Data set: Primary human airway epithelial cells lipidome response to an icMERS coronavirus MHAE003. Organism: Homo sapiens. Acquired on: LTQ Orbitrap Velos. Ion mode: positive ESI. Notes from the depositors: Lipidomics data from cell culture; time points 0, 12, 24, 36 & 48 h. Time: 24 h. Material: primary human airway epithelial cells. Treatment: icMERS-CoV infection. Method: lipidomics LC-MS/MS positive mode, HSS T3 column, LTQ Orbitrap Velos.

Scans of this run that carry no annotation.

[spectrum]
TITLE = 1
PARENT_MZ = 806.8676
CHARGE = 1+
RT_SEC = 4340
109.1012 54,
181.7971 37,
184.0732 86,
259.1343 44,
282.9710 41,
316.0714 45,
328.7317 37,
333.2119 40,
452.1444 41,
464.4477 46,
472.4803 44,
538.2283 44,
651.0585 39,
788.8608 100

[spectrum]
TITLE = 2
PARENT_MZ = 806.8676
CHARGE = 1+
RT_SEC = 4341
522.8353 3,
550.8647 6,
610.9323 2,
621.7993 3,
632.9461 2,
639.2955 2,
652.8329 4,
682.9437 2,
731.0865 4,
746.1036 2,
746.9240 3,
747.6583 6,
748.8478 2,
751.1296 9,
754.1702 8,
771.8824 30,
775.1155 2,
779.0631 4,
789.0437 57,
790.1515 100

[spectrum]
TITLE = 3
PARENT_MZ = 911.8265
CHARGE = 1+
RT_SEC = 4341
561.7524 13,
563.7478 7,
589.8586 17,
613.7314 11,
615.9250 7,
625.8304 4,
626.7863 10,
627.7516 24,
628.8007 22,
629.8375 27,
630.9022 5,
653.7995 5,
654.8425 6,
655.8524 15,
852.1117 4,
853.1300 8,
854.3040 14,
855.1917 17,
856.0704 21,
857.1183 17,
871.2594 4,
876.2716 5,
877.2506 6,
878.1375 4,
881.2638 5,
894.2343 57,
895.2556 97,
896.1912 100

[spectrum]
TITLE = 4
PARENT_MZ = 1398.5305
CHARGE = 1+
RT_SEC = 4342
506.5661 17,
507.5683 8,
534.5979 7,
535.5982 4,
636.6996 14,
637.7055 9,
744.8300 6,
745.8352 7,
762.8420 83,
763.8448 100,
1297.4380 3

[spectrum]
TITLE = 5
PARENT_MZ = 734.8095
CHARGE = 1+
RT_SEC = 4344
716.0986 5,
717.2513 26,
718.0068 100

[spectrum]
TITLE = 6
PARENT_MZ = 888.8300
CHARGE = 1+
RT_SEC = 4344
563.7794 4,
564.8234 12,
565.7750 8,
577.7667 4,
579.8693 4,
591.8135 6,
603.7540 35,
604.7554 88,
605.7563 100,
606.7897 9,
620.9144 7,
630.8809 5,
631.8481 12,
771.2167 3,
813.3529 3,
827.4862 4,
828.1586 3,
829.3986 11,
830.5165 3,
831.2120 8,
832.0907 51,
833.1305 34,
853.4000 12,
854.2029 6,
858.6201 4,
870.3185 18,
871.2078 89,
872.1957 51

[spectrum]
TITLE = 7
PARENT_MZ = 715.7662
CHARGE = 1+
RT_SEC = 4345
347.4169 6,
393.6568 5,
421.6638 6,
446.6666 4,
449.6919 5,
463.6504 7,
475.7880 5,
477.5580 11,
491.7234 4,
505.7566 8,
519.7688 6,
533.7786 7,
547.6642 9,
552.8490 4,
561.8828 9,
575.8137 6,
589.9454 7,
603.8874 7,
613.9235 5,
618.0000 5,
631.9078 9,
645.9496 7,
656.0004 4,
657.2469 4,
659.9764 5,
697.3035 14,
697.9980 100,
698.8854 12

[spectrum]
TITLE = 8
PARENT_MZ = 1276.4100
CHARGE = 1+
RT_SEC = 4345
118.0872 3,
123.8781 2,
131.9449 2,
268.8348 3,
487.5487 2,
512.5234 2,
549.6740 2,
622.7642 2,
636.7028 14,
637.7041 65,
638.7081 100,
639.7108 63,
640.7138 15,
784.7301 3,
963.9333 3,
987.2001 3,
1122.3619 3,
1158.8273 3,
1162.8909 4,
1173.1753 3,
1236.7070 2,
1236.9613 3,
1247.1285 4,
1260.8368 4

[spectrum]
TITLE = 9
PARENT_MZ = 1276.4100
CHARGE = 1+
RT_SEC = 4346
636.9563 17,
637.9664 69,
638.9633 100,
639.9409 60,
640.9567 16

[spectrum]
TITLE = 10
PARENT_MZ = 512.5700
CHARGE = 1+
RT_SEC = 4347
92.0536 5,
106.9174 7,
131.0447 5,
133.1708 5,
227.2857 5,
300.3215 7,
329.1558 4,
356.3885 20,
357.3923 89,
358.3953 100,
364.9330 5

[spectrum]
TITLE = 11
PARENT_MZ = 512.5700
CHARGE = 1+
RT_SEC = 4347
229.9566 2,
354.6753 8,
359.2504 100,
360.0351 12,
361.2696 5,
367.7586 3,
382.3373 2,
397.3174 2,
423.7433 3,
428.8567 5,
449.4985 2,
451.4769 3,
452.2243 6,
454.3138 5,
455.9124 6,
470.5615 4,
492.8596 2,
494.5459 38,
495.5646 21,
496.2317 3

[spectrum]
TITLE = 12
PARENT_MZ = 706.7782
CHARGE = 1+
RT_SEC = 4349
184.2012 8,
357.4296 18,
552.7664 5,
635.9680 7,
647.0869 8,
664.0228 11,
688.1117 9,
689.0042 100,
689.9668 77

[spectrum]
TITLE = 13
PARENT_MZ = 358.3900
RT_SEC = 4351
88.1169 9,
110.1325 4,
128.1690 4,
157.1758 12,
182.2000 7,
194.7791 4,
219.0021 7,
221.2609 8,
247.1849 8,
266.8817 14,
270.1478 14,
270.8498 17,
271.8734 8,
298.0419 30,
316.2952 10,
341.2488 100,
342.1691 19

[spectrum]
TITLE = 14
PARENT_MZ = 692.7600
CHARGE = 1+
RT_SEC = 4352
631.9634 5,
647.0572 14,
675.0171 84,
675.9344 100

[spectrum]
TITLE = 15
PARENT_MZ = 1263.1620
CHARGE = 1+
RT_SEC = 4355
606.0623 12,
652.8845 100,
653.8373 78,
678.9786 12,
680.9188 44,
681.8940 28,
702.8560 12,
703.8505 19,
709.1449 11,
714.5425 11,
928.2393 12,
1009.2065 11,
1024.3805 10,
1052.4132 12,
1060.2893 11,
1066.6283 12,
1152.5493 11,
1164.5906 20,
1176.5269 13,
1192.4929 13,
1204.5587 15,
1206.5211 53,
1207.5927 14,
1228.7235 42,
1234.7271 19,
1245.9497 32,
1246.6763 95,
1247.7223 10

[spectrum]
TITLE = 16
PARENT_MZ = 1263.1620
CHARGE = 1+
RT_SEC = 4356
562.5887 5,
582.9823 10,
623.7635 5,
652.0339 13,
652.8092 100,
678.7987 16,
680.9227 56,
700.9195 5,
701.9296 5,
702.9075 29,
704.8276 6,
925.1615 6,
969.4242 5,
1023.0095 5,
1069.3219 6,
1093.4768 6,
1151.5656 7,
1176.4153 5,
1193.4252 5,
1201.0505 5,
1203.3948 9,
1204.5032 6,
1205.4867 10,
1206.5220 5,
1227.7102 8,
1233.0505 8,
1234.7614 5,
1245.3521 60

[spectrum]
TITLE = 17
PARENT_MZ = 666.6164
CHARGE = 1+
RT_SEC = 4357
369.4449 100,
370.3438 4,
512.1021 2,
576.9234 3,
607.0062 3,
608.7603 2,
631.8504 2,
647.9031 7,
648.8715 16,
649.8673 7

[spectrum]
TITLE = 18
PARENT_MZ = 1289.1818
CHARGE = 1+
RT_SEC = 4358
559.6517 10,
582.8693 10,
588.9525 17,
634.9659 14,
652.9207 12,
653.9083 10,
680.8240 13,
681.8634 10,
685.9474 12,
693.7532 10,
708.3593 15,
709.2410 13,
714.9773 15,
729.0060 10,
898.2084 13,
951.7085 10,
1006.3250 14,
1034.1329 13,
1058.3639 10,
1088.3740 21,
1178.6431 14,
1186.9581 23,
1188.2509 14,
1232.6917 33,
1233.4263 11,
1256.8922 17,
1259.5906 13,
1272.5144 100

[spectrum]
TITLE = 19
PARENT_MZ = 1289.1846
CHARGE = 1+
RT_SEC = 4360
587.7884 13,
600.7861 9,
651.1595 11,
653.0739 13,
667.0840 17,
672.8793 9,
702.8080 9,
709.0376 8,
711.9468 13,
714.7446 8,
870.3655 16,
935.2162 10,
950.1512 10,
1023.2515 8,
1049.6005 14,
1119.6021 17,
1139.4048 12,
1145.4941 11,
1157.4974 10,
1173.4712 12,
1177.7563 17,
1229.8829 12,
1231.6621 20,
1233.6161 14,
1253.0869 9,
1257.4600 9,
1271.4585 100,
1272.5748 9

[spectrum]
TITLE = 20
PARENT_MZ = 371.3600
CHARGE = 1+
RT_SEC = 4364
135.1577 46,
136.1307 53,
147.1785 26,
148.1944 43,
150.1651 33,
163.1780 32,
164.1620 30,
177.2176 30,
189.2452 30,
190.2410 51,
204.2355 51,
216.2494 53,
230.2841 33,
243.2971 29,
244.2853 100,
245.2817 95,
258.3241 53,
275.3114 60,
287.3606 30,
288.3550 69,
289.3626 97,
329.2796 56

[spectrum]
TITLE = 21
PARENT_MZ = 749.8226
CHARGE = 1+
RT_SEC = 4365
300.3591 14,
352.3892 4,
362.3176 4,
380.3804 15,
381.4158 11,
424.4781 3,
469.6798 3,
564.5645 2,
565.8048 2,
566.7941 3,
567.7864 3,
578.1361 3,
586.6845 3,
652.9695 4,
675.1727 2,
680.2065 3,
690.0001 7,
690.8514 6,
693.9875 3,
705.7216 8,
707.7040 3,
713.9701 4,
716.0823 3,
719.5328 3,
731.2645 22,
732.1732 69,
732.9751 100,
733.8109 4

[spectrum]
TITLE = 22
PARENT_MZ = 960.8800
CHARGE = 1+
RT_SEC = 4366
575.7012 10,
576.6895 19,
577.7194 14,
578.7100 6,
579.7760 4,
603.7221 21,
604.7548 41,
605.7383 27,
606.7489 4,
631.7781 11,
632.8022 25,
633.8093 20,
634.7944 4,
635.8290 3,
657.8622 3,
658.8663 8,
659.8378 38,
660.8400 100,
661.8264 73,
662.7124 3,
686.8520 9,
687.8615 13,
688.8789 22,
689.8683 20,
926.1091 6,
942.5093 6,
943.2227 33,
944.1333 67

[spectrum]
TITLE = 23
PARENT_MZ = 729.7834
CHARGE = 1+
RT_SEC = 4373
165.1951 6,
193.2205 4,
365.4081 9,
390.4227 10,
391.4747 13,
435.6789 7,
449.6649 6,
461.6501 4,
463.6633 5,
491.6786 9,
505.8228 9,
519.7663 10,
533.7430 5,
547.7350 6,
561.8765 9,
575.7794 5,
589.9109 6,
603.7948 7,
617.9512 5,
631.8741 8,
645.9083 10,
659.8401 7,
671.8574 6,
673.9935 10,
702.9933 8,
711.1161 10,
711.9652 100,
712.8372 12

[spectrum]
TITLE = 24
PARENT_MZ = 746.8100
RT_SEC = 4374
184.1753 21,
338.7192 4,
422.7752 3,
478.8095 3,
494.9671 3,
547.6143 4,
550.9537 3,
564.8702 79,
604.9681 3,
605.7876 39,
621.1203 4,
648.9908 5,
672.9429 3,
687.0327 3,
687.9015 4,
689.0946 7,
691.0190 3,
701.0529 4,
703.0209 4,
704.9038 3,
711.0500 9,
712.1860 12,
715.0732 4,
719.0979 3,
728.1467 8,
729.0323 100,
730.0142 79,
730.9084 4

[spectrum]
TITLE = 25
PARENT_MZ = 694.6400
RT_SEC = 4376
282.3152 11,
338.3773 13,
339.3812 14,
352.3926 16,
353.3968 22,
356.3883 91,
357.3920 100,
358.3946 13,
675.7526 12

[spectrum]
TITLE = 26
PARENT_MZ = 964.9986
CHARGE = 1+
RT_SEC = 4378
597.7001 6,
598.6702 4,
625.7277 3,
627.7932 3,
629.7891 3,
653.8669 5,
655.7886 3,
663.9166 3,
679.8300 19,
680.8248 7,
681.7891 17,
682.7671 9,
683.7513 6,
684.8229 3,
707.7780 19,
709.8384 5,
710.7872 5,
853.0492 9,
864.3243 3,
907.4387 3,
908.1205 36,
909.0925 100,
910.0480 5,
929.5752 3,
930.2584 3,
946.3436 13,
947.2551 24,
948.1406 14

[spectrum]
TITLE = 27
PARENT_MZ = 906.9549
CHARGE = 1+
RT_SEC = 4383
521.7725 17,
523.7510 6,
549.7560 15,
550.9056 5,
551.7902 6,
577.8502 15,
579.6315 11,
597.9407 7,
605.1505 6,
605.8409 100,
606.9443 18,
607.8163 75,
608.8466 9,
633.9014 36,
635.8408 42,
636.9941 7,
661.9655 13,
664.0286 11,
819.1344 15,
836.2048 8,
842.3334 16,
844.2302 7,
851.2582 9,
854.2450 16,
872.2450 21,
888.4077 18,
889.2001 51,
890.2083 27

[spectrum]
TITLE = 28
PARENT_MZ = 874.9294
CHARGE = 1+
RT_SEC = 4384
243.2570 3,
519.7133 4,
534.9620 2,
550.8046 7,
552.8607 2,
575.7822 18,
577.7394 2,
590.9135 4,
601.8360 2,
603.7955 7,
606.8613 3,
618.8586 2,
637.9308 7,
638.9497 17,
689.9089 3,
801.2485 5,
814.9653 3,
818.1757 3,
819.1012 3,
822.1013 10,
839.0688 7,
840.1586 100,
841.1539 4,
845.2244 5,
847.2168 2,
856.2113 18,
857.1853 67,
858.1376 36

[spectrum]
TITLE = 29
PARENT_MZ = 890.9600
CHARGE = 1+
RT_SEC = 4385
217.2648 7,
563.7452 5,
566.9097 12,
567.7720 6,
590.9785 10,
591.9390 12,
594.8214 11,
604.8898 7,
605.7555 18,
606.8606 19,
607.8325 15,
617.8601 5,
622.9229 9,
623.8520 4,
633.9270 5,
651.0483 8,
828.2158 6,
831.1777 6,
832.7993 8,
836.0388 14,
838.2115 11,
844.2496 6,
855.2472 5,
856.2411 51,
859.1589 5,
872.2330 35,
873.1746 100,
874.2107 88

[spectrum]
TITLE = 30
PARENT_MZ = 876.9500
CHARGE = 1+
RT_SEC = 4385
520.8573 8,
521.7217 3,
551.0480 3,
551.8022 5,
566.8011 3,
575.7656 16,
576.8656 18,
577.8210 78,
578.8103 4,
579.8181 6,
592.8821 5,
603.7295 26,
604.8403 4,
605.8519 7,
608.8295 5,
620.8738 3,
755.3108 3,
818.8777 6,
821.1204 9,
824.2076 12,
829.6388 3,
831.1125 3,
840.7030 5,
842.1218 100,
843.0680 5,
858.2950 19,
859.1814 57,
860.1305 77

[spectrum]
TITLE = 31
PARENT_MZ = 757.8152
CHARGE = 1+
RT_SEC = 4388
281.2281 10,
429.2425 5,
435.7043 6,
449.7177 5,
477.6840 5,
491.7599 9,
503.1209 8,
505.6942 9,
517.8094 4,
519.8116 8,
533.7589 8,
547.6384 9,
561.8580 11,
575.7944 8,
589.7880 14,
603.9373 11,
613.8583 5,
617.8967 9,
631.9341 12,
645.9520 11,
660.0627 5,
673.9574 12,
688.0400 9,
699.7162 5,
702.0009 8,
739.1342 8,
740.0187 100,
740.9819 9

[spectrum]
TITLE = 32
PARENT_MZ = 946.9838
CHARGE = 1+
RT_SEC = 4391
535.7473 4,
549.6951 12,
563.7391 8,
575.7573 12,
577.7600 23,
589.8533 5,
591.7739 6,
603.8825 18,
605.9360 5,
619.7976 7,
621.8756 4,
633.7950 4,
645.8362 43,
647.8494 100,
649.8021 11,
659.9104 9,
661.9172 11,
673.8698 34,
675.8947 39,
687.8810 7,
691.0205 7,
701.8348 7,
884.2111 26,
911.1121 6,
912.3293 19,
928.4082 12,
929.3090 29,
930.2068 35

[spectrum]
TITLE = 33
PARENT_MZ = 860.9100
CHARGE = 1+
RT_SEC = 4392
505.8285 4,
536.7655 7,
537.7357 4,
538.7061 7,
561.8613 9,
566.7717 5,
592.9159 14,
593.7775 6,
594.9022 9,
604.9012 3,
608.5845 4,
632.9102 3,
747.0416 4,
748.1093 18,
773.0563 5,
788.8416 3,
801.1241 5,
803.1411 6,
805.1017 10,
808.2390 3,
814.2537 5,
825.2117 11,
826.1705 18,
829.1814 3,
831.1948 10,
842.3676 15,
843.1649 100,
844.1639 49

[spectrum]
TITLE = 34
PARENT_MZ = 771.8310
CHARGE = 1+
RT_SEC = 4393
421.6576 4,
463.6661 6,
477.8486 6,
491.7699 7,
505.7110 7,
519.7407 6,
533.8533 8,
547.8134 8,
561.7261 8,
575.8312 8,
589.8571 7,
603.8832 10,
617.9020 7,
630.8760 6,
632.0012 9,
639.9906 6,
640.9653 5,
645.9258 9,
660.0477 9,
673.9574 7,
688.0623 9,
702.0995 7,
714.0281 11,
716.1053 9,
736.0361 6,
753.2039 11,
754.0878 100,
755.1715 6

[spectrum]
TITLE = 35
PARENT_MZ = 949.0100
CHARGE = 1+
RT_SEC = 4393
593.9023 4,
633.8184 10,
646.8752 3,
647.8146 100,
648.9486 7,
649.8229 55,
650.9227 4,
675.8306 8,
676.8174 5,
677.8037 5,
692.1082 2,
818.1213 2,
878.2445 3,
886.1798 7,
889.2606 2,
890.0479 2,
891.0767 3,
892.0876 3,
893.1012 15,
894.1409 4,
896.1624 4,
913.6566 6,
914.3494 10,
930.2821 6,
931.2197 25,
932.1937 22

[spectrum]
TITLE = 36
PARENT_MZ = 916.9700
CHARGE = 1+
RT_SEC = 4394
538.0134 2,
538.8752 2,
563.7950 6,
589.8352 6,
590.7937 3,
591.7059 5,
592.8619 4,
594.8845 11,
617.7478 12,
619.8030 2,
631.9153 4,
643.8533 3,
646.0176 3,
650.9722 4,
658.8657 9,
659.7871 6,
857.3315 4,
859.1499 6,
860.2490 4,
861.1398 4,
871.2721 7,
881.1371 7,
882.1597 7,
885.1672 3,
887.2690 3,
898.3959 16,
899.2339 100,
900.1605 50

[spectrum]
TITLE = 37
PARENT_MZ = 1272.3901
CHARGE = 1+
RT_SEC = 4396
352.3932 8,
353.3970 4,
608.6691 94,
609.6729 83,
636.7003 47,
637.7045 45,
664.7318 94,
665.7355 100

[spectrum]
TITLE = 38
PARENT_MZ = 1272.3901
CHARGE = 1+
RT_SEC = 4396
608.8766 86,
609.8792 74,
610.9750 2,
636.9194 46,
637.9304 40,
664.9418 96,
665.9484 100,
666.5938 5

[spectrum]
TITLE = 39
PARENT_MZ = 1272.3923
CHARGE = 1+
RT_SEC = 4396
296.3309 10,
324.3624 3,
352.3933 33,
356.3889 4,
590.6595 7,
608.6693 96,
618.6913 4,
636.7008 39,
646.7206 7,
664.7319 100

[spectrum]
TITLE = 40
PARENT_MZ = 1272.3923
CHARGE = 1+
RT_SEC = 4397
608.8818 81,
636.9164 37,
664.9442 100,
665.9200 2

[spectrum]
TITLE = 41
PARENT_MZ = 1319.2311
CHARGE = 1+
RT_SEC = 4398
632.9647 25,
652.9479 25,
672.9824 44,
684.0026 42,
694.8828 28,
703.8173 25,
709.9260 63,
714.8438 26,
717.2225 26,
735.0291 32,
735.9847 28,
737.0226 40,
737.9221 29,
759.8702 28,
788.3346 25,
905.1638 29,
982.4446 41,
1130.7343 27,
1148.4904 31,
1183.9008 41,
1188.5388 24,
1208.4149 27,
1244.4364 31,
1260.0780 25,
1274.5863 38,
1301.7458 78,
1302.6968 100,
1317.4264 26

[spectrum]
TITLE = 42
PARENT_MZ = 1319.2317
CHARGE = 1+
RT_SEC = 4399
638.8007 13,
653.9304 17,
667.1185 21,
668.0685 12,
679.0519 35,
680.8962 48,
692.8622 13,
708.8875 86,
709.7899 23,
710.8745 16,
715.8705 12,
733.0443 20,
735.0197 28,
736.9996 25,
742.7005 14,
817.0393 12,
896.6384 12,
900.2129 13,
957.2273 13,
978.9692 13,
1007.4021 19,
1022.2837 17,
1188.8312 13,
1233.4503 17,
1256.4808 17,
1259.6776 13,
1261.6171 19,
1301.5520 100

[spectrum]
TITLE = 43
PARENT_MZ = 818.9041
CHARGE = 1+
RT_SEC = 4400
506.5661 2,
507.5691 1,
534.5981 3,
535.6010 1,
562.6295 8,
563.6323 3,
566.6244 1,
590.6608 2,
591.6641 1,
800.8970 4,
801.9006 2,
802.8992 1,
818.9055 100

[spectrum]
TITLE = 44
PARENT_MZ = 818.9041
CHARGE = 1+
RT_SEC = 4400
506.8931 11,
534.9375 19,
562.9723 49,
590.9788 14,
801.3192 100,
802.2734 19

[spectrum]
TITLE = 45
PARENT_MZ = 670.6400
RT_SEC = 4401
115.0216 63,
118.0347 70,
149.0227 77,
169.0359 100,
247.9991 80,
340.1734 67,
431.1929 99,
519.2769 66,
519.3179 67,
549.2065 85

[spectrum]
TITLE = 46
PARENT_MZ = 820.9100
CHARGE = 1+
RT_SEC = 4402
268.3003 2,
296.3314 6,
297.3349 4,
324.3626 2,
325.3663 2,
352.3939 1,
506.5661 7,
507.5693 14,
508.5726 4,
534.5978 7,
535.6007 16,
536.6044 5,
539.5949 1,
549.6164 3,
562.6292 17,
563.6319 44,
564.6358 15,
566.6228 2,
567.6272 4,
568.6313 1,
577.6473 1,
590.6606 5,
591.6637 15,
592.6671 5,
801.8990 27,
802.9017 16,
803.9019 2,
820.9127 100

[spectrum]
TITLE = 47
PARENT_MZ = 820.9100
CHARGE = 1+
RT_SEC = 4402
507.9037 8,
534.9434 5,
535.9207 9,
562.9875 13,
563.9750 30,
592.0075 9,
802.3423 100,
803.3025 7

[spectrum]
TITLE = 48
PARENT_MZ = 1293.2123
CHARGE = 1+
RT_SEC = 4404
629.6807 3,
638.9127 5,
652.8702 16,
666.9317 7,
680.9153 40,
681.9373 7,
706.8940 10,
707.7346 2,
708.8683 100,
709.6870 3,
931.2784 2,
953.2056 2,
971.3695 2,
1027.4094 4,
1039.3593 4,
1042.2231 8,
1079.4612 3,
1095.4587 3,
1163.5721 5,
1174.0461 3,
1218.3910 4,
1233.5920 11,
1238.3030 2,
1245.7327 2,
1274.5630 3,
1275.7690 29,
1276.7667 4

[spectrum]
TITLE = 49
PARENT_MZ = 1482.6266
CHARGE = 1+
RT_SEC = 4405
296.3312 3,
352.3934 5,
506.5649 6,
507.5691 3,
534.5975 6,
535.6002 3,
562.6283 16,
563.6318 10,
590.6607 5,
591.6624 4,
664.7322 14,
665.7357 10,
800.8955 7,
801.8975 9,
818.9048 84,
819.9076 100

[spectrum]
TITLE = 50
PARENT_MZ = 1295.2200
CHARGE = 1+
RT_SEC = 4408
602.8892 12,
652.8754 14,
666.9009 12,
681.0181 22,
681.9995 16,
683.9242 9,
692.8907 17,
708.9310 100,
709.9250 58,
710.9720 40,
734.9260 46,
737.0096 46,
769.2821 12,
1040.2291 13,
1041.1256 20,
1042.3553 12,
1043.1346 20,
1044.0590 11,
1144.9144 10,
1182.7056 10,
1206.9172 14,
1221.5659 19,
1222.4948 10,
1235.8405 25,
1259.7124 22,
1277.1918 55,
1277.9075 49,
1278.8065 12

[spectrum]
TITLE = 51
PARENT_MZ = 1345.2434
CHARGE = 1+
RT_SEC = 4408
490.7075 9,
541.6219 9,
588.7676 8,
639.1762 7,
665.0473 28,
665.9507 39,
666.9583 33,
667.9280 24,
679.1274 34,
679.9752 100,
681.0033 81,
681.9934 7,
711.2060 8,
737.6584 11,
738.9636 11,
784.0464 12,
784.9568 12,
820.3090 7,
821.4065 18,
822.1294 17,
969.4187 9,
1104.5479 9,
1144.4834 9,
1175.3011 8,
1193.5085 9,
1245.8965 7,
1327.4762 80,
1328.8096 9
